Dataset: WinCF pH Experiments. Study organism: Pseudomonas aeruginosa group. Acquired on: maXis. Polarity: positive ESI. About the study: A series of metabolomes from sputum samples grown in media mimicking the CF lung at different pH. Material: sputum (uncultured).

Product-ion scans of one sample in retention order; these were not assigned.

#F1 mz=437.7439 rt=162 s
127.086:100
129.102:22
155.082:56
195.118:17
207.111:17
244.129:17
262.858:17
268.151:19
283.178:47
380.231:31

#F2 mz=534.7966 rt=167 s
126.054:28
127.087:49
155.081:100
195.114:18
244.141:25
252.136:31
360.708:29
380.229:18
458.259:17
458.758:20

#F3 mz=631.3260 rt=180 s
244.130:68
409.230:56
457.749:50
458.769:67
477.276:55
502.759:47
526.298:70
527.293:57
569.283:65
623.346:100

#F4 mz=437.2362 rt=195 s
110.073:11
116.074:11
147.115:10
225.099:11
244.134:11
248.091:10
250.889:11
269.164:11
302.913:13
437.238:100

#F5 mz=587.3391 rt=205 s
157.098:42
185.093:30
201.124:27
203.137:32
254.113:43
272.129:100
311.168:23
357.207:51
367.200:38
385.212:26

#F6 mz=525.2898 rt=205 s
84.085:11
89.060:9
164.920:9
221.091:12
229.875:9
260.196:9
349.202:10
394.209:9
488.231:9
525.288:100

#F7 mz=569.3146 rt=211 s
126.057:12
140.086:12
167.092:12
250.114:14
262.185:15
366.715:13
411.721:18
485.705:13
546.833:16
569.316:100

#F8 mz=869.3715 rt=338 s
279.113:11
323.154:10
400.493:10
437.193:100
438.195:45
439.193:13
453.170:38
454.164:18
455.163:19
692.119:10

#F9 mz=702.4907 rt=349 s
288.292:100
289.296:20
291.037:5
313.103:4
332.860:5
393.168:4
437.194:10
438.188:7
513.278:5
529.015:4

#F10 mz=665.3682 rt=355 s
173.953:17
234.890:14
287.167:15
322.101:15
414.129:14
437.195:100
438.194:40
473.961:16
498.057:15
639.020:14

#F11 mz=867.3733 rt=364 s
160.816:8
262.916:6
437.192:45
438.195:9
453.166:100
454.175:33
455.167:7
455.226:8
456.179:12
537.175:6

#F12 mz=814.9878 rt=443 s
138.058:14
184.074:100
186.079:13
204.086:28
274.093:55
340.301:16
366.139:37
454.162:13
632.611:17
812.539:30

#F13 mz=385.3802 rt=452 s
93.076:6
98.981:5
110.103:4
130.047:5
163.083:5
279.283:6
324.327:100
325.331:24
326.339:7
327.331:5

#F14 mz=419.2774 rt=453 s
83.013:10
118.092:8
132.102:8
177.158:11
209.081:8
222.118:8
248.204:8
293.131:17
333.164:8
419.277:100

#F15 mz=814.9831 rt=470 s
138.056:16
184.074:100
204.085:18
207.999:19
274.092:38
338.271:15
366.140:19
657.240:14
812.540:17
812.667:13

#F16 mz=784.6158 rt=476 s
184.074:100
321.242:13
337.269:23
338.274:20
339.288:69
361.278:21
361.344:17
363.303:12
446.339:14
642.585:13

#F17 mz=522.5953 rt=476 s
127.036:11
145.135:11
149.057:12
184.077:14
239.144:11
267.197:11
309.207:13
381.247:16
402.169:11
522.596:100

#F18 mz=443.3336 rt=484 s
93.070:9
121.098:10
130.120:9
145.104:9
164.117:10
191.139:9
192.081:10
207.171:11
325.320:9
443.335:100

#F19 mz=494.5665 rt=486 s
159.156:13
167.085:15
184.074:13
225.114:14
253.282:14
258.292:16
268.082:14
270.320:14
329.290:15
494.567:100

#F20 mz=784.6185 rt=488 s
133.105:10
184.074:100
293.205:14
337.279:16
339.290:42
340.293:10
446.339:23
503.521:10
642.617:11
643.597:10

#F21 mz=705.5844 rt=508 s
184.073:100
185.075:12
339.287:42
340.291:12
341.297:6
349.267:7
350.284:7
351.250:8
377.288:11
563.554:6

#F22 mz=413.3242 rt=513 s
149.028:17
153.056:26
153.128:16
161.093:17
181.058:17
191.043:18
206.097:17
222.192:17
317.307:19
413.322:100

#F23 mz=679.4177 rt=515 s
86.095:8
108.091:9
153.054:11
249.261:9
267.120:13
365.920:8
415.177:8
434.200:8
494.781:9
679.419:100

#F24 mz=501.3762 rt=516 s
86.098:10
96.087:9
136.066:9
165.089:9
183.013:9
184.120:10
212.110:10
221.144:11
499.839:10
501.378:100

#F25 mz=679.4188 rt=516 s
138.054:4
184.073:6
267.127:4
324.186:3
349.228:3
395.284:3
434.195:3
529.315:3
663.543:3
679.420:100

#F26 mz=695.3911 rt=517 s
312.745:13
375.300:14
379.246:16
388.319:13
413.264:14
416.325:14
421.257:13
462.354:16
552.536:20
695.396:100

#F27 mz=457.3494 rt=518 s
83.087:8
86.102:8
107.091:9
123.082:9
181.056:9
275.044:8
343.215:10
349.173:9
455.506:8
457.353:100

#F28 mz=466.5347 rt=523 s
99.056:5
107.048:5
127.119:5
185.022:5
214.255:5
237.156:4
242.291:6
254.292:5
366.232:5
466.534:100

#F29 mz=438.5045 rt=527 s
109.102:14
135.119:16
145.099:12
153.054:13
181.062:14
317.175:15
337.223:12
435.493:14
436.249:13
438.503:100

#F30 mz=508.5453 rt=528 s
248.232:5
254.283:5
255.250:4
256.267:5
282.314:7
283.319:5
284.294:12
439.409:4
492.546:9
508.543:100

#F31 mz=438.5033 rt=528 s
105.072:11
109.066:11
115.057:13
122.063:14
139.081:14
151.147:13
170.971:14
267.266:12
436.299:13
438.502:100

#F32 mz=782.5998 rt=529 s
184.074:100
265.252:9
311.252:8
335.221:8
337.275:16
338.281:7
339.290:51
446.336:13
641.586:10
643.612:9

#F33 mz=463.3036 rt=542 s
83.085:52
136.085:36
215.134:42
239.199:35
247.247:39
299.319:37
359.892:40
461.318:75
461.357:57
463.310:100

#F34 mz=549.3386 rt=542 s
165.116:21
207.067:25
225.076:30
288.911:14
377.199:18
437.218:33
489.319:34
490.324:27
547.383:24
549.341:100

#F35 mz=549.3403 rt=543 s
164.082:17
259.098:15
377.193:36
437.218:34
489.317:49
489.384:15
490.330:20
508.543:18
547.330:19
549.341:100

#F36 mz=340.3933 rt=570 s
95.083:9
107.089:9
110.107:11
113.097:8
119.090:10
157.074:9
174.018:9
184.071:8
264.270:10
340.391:100

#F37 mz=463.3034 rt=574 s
81.072:26
105.068:25
125.084:26
141.056:37
242.249:76
242.284:38
270.320:33
352.202:25
461.358:44
463.302:100

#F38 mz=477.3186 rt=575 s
93.072:30
105.070:26
107.050:23
153.064:36
305.184:24
344.062:21
365.193:31
385.238:21
475.370:24
477.320:100

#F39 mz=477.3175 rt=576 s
118.085:22
135.081:24
153.032:21
153.055:39
157.159:24
165.117:18
171.070:43
244.262:24
365.191:22
477.316:100

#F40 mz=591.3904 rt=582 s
96.054:18
124.092:15
173.083:13
183.210:14
184.079:16
253.250:14
313.339:16
479.261:19
531.620:14
591.390:100

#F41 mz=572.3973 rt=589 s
118.086:24
124.085:21
202.125:21
207.065:19
248.130:22
267.142:17
400.251:32
460.267:22
512.371:34
572.393:100

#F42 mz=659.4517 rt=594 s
223.142:54
230.156:41
246.153:46
247.133:41
274.143:63
275.147:63
292.159:51
546.301:53
598.406:46
599.444:100

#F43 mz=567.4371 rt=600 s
175.134:6
202.123:29
203.124:9
220.135:23
221.119:6
230.116:8
248.128:100
249.134:16
266.139:54
267.142:14

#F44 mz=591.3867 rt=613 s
124.086:16
149.062:15
193.053:16
211.058:17
213.075:23
479.269:18
480.267:19
481.271:22
533.390:16
591.390:100

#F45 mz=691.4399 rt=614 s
223.094:18
251.091:35
252.095:19
325.166:17
520.293:20
571.389:20
632.439:19
688.473:28
689.483:25
691.439:100

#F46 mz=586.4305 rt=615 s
124.086:22
163.070:26
167.066:19
181.049:31
207.069:23
209.083:19
213.076:100
235.062:35
253.076:25
269.136:20

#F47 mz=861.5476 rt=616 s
415.174:100
471.237:63
527.299:79
528.301:28
564.239:24
581.245:32
582.242:28
619.287:41
676.350:35
731.411:25

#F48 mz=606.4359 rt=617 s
190.099:12
192.069:16
230.154:14
264.136:17
276.159:19
304.156:15
320.893:13
322.166:100
493.277:14
604.425:18

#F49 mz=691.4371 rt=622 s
251.090:26
252.094:7
269.104:20
325.164:12
519.289:8
631.414:12
632.424:16
688.478:23
689.481:8
691.437:100

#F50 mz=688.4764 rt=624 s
205.085:27
251.091:100
252.096:14
269.101:62
325.165:31
631.419:19
632.424:15
685.430:23
686.454:18
688.474:85

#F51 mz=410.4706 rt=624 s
101.072:17
105.070:16
128.103:23
132.098:15
212.249:14
254.244:25
265.281:14
306.177:15
405.285:16
410.472:100

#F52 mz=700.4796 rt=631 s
118.088:13
118.125:10
184.073:26
225.074:18
246.170:9
299.141:12
337.271:12
339.289:11
364.263:11
700.477:100

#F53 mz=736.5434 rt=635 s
74.095:17
113.058:18
184.074:100
185.079:34
496.281:15
607.051:16
607.387:25
704.581:15
733.488:26
734.544:21

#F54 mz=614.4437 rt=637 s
132.104:14
181.050:30
182.060:17
193.096:18
241.076:14
259.114:15
325.206:14
502.318:31
558.517:17
614.439:100

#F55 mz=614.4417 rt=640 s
118.088:34
132.103:16
181.049:16
195.984:13
199.062:22
251.056:14
495.682:16
502.322:19
612.631:19
614.439:100

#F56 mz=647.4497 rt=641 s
124.086:14
179.145:15
210.085:14
253.070:11
305.097:16
317.246:11
347.188:12
423.202:23
517.330:12
647.451:100

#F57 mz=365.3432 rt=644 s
97.105:81
109.104:86
111.121:78
112.083:95
122.102:71
130.072:100
158.077:88
349.351:77
363.218:72
363.329:92

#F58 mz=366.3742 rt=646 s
83.089:66
88.076:100
123.089:68
132.048:55
139.112:58
153.126:66
164.123:59
324.325:54
364.352:81
366.379:62

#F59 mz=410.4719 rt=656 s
78.993:10
95.087:10
135.085:10
184.072:9
214.220:9
215.144:9
219.177:9
242.284:22
408.441:12
410.471:100

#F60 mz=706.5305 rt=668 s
56.948:17
95.088:16
184.074:100
340.359:14
495.263:19
551.329:16
594.404:23
607.383:45
663.441:15
704.648:14

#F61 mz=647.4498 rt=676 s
107.050:10
126.080:14
211.055:10
265.103:11
286.147:21
304.152:12
423.200:16
463.303:11
535.323:18
647.450:100

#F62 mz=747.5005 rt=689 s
184.073:14
251.093:23
269.105:9
417.294:7
575.349:8
687.482:11
688.476:11
744.549:12
745.540:10
747.501:100

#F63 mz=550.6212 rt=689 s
254.283:10
268.298:21
270.244:11
270.318:28
282.321:10
311.298:17
464.524:15
534.556:31
535.559:11
550.622:100

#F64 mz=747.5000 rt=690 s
184.072:9
251.092:43
269.103:22
270.108:17
687.481:14
688.477:11
744.495:10
744.536:18
745.544:11
747.500:100

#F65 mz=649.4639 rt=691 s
213.076:42
214.085:19
282.280:14
305.168:17
535.332:25
536.322:14
538.337:13
589.451:14
647.453:88
649.463:100

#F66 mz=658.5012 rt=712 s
207.067:17
225.078:100
226.083:19
243.088:15
337.202:18
434.251:12
489.314:11
546.386:19
549.343:12
658.502:55

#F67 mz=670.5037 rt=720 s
149.075:20
177.090:18
209.188:18
279.157:20
337.229:18
369.194:18
558.382:22
667.404:24
667.538:20
670.501:100

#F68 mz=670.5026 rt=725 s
118.085:7
119.088:6
139.071:6
181.048:8
316.132:6
446.258:10
558.379:16
559.379:7
668.592:6
670.498:100

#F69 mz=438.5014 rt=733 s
123.119:16
124.085:18
149.021:12
187.093:14
193.162:14
227.197:13
254.282:13
345.316:12
383.328:15
438.506:100

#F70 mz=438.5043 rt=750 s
101.074:33
124.086:9
139.116:9
149.024:9
157.100:10
242.173:10
268.308:13
270.317:13
287.317:9
438.507:100

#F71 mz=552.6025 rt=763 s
161.134:15
253.263:19
254.289:29
270.315:16
282.319:38
284.300:21
508.546:100
509.553:49
510.551:26
550.627:57
